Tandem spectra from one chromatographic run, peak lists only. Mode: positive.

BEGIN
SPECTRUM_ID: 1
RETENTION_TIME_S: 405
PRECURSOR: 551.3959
#m/z intensità
82.951 5
149.011 7
197.119 9
263.243 8
319.192 7
337.202 20
339.224 12
355.234 6
374.258 100
374.751 20
375.255 14
376.756 7
395.783 5
479.353 7
END

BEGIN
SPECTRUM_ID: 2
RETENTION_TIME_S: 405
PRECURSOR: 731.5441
#m/z intensità
86.097 2
125.001 4
184.073 100
185.077 4
337.206 2
339.289 4
374.259 3
374.763 2
377.266 50
378.270 13
379.275 2
551.906 2
589.557 2
728.564 2
END

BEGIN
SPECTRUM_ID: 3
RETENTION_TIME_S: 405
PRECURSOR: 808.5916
#m/z intensità
121.102 4
146.981 3
184.074 100
185.077 5
274.121 4
442.972 3
493.248 3
603.534 3
625.520 5
749.518 7
750.511 4
772.714 3
806.632 3
808.583 20
END

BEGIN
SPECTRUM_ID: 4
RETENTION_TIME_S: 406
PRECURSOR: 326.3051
#m/z intensità
77.009 6
93.072 9
97.100 7
124.076 8
124.120 9
165.160 6
187.229 7
266.985 7
307.261 12
308.294 10
309.268 8
313.225 9
324.195 9
326.305 100
END

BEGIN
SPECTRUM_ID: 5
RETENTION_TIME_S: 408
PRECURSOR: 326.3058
#m/z intensità
83.086 15
93.069 16
95.020 9
107.085 7
128.000 8
165.039 7
169.030 7
247.242 8
279.268 7
285.181 8
303.194 13
309.034 9
324.312 7
326.303 100
END

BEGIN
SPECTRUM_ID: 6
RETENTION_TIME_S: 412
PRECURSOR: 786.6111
#m/z intensità
86.098 2
125.000 4
146.982 5
184.074 100
185.077 6
577.526 3
578.533 2
599.505 4
600.509 2
723.496 2
782.566 16
783.571 12
784.576 4
786.603 30
END

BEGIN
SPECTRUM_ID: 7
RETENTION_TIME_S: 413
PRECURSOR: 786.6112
#m/z intensità
86.097 3
124.999 4
146.983 7
184.073 100
185.076 5
186.075 2
578.526 2
600.501 3
723.489 3
724.495 3
782.566 8
783.569 14
784.574 3
786.601 29
END

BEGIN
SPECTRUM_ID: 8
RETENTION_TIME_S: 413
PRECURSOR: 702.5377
#m/z intensità
184.073 67
185.078 8
267.296 7
279.267 10
308.294 8
339.290 100
340.295 16
364.263 30
561.527 22
562.536 12
563.539 32
564.539 9
684.533 7
702.543 39
END

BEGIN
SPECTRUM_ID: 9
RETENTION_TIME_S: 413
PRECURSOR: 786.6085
#m/z intensità
86.098 3
125.000 4
146.982 6
184.073 100
185.076 8
578.527 2
599.495 2
600.512 3
723.494 2
724.501 2
782.569 10
783.572 11
784.576 4
786.599 32
END

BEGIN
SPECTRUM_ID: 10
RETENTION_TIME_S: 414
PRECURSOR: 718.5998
#m/z intensità
78.108 3
86.097 3
156.111 3
184.074 100
185.076 8
339.289 5
342.046 3
378.272 5
478.327 3
479.253 4
515.669 3
577.524 12
637.323 3
716.551 6
END

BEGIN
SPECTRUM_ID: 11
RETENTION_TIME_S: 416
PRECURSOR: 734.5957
#m/z intensità
125.000 4
184.074 100
185.077 4
186.080 1
590.559 1
731.603 2
END

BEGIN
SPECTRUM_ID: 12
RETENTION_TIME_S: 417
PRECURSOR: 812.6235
#m/z intensità
86.097 4
125.002 2
146.982 7
184.074 100
185.076 11
186.081 2
264.261 3
274.093 3
625.507 3
749.514 3
808.586 7
809.585 10
810.601 15
812.615 15
END

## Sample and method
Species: Homo sapiens
Acquired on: impact
Study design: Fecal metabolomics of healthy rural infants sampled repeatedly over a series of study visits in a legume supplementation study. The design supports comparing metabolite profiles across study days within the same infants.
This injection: method: C18 reverse phase, ESI positive, Maxis Impact HD; time: day 6; clinical group: healthy; material: feces; extract: ethanol-water (9:1)
Data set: Malawi Legume Study
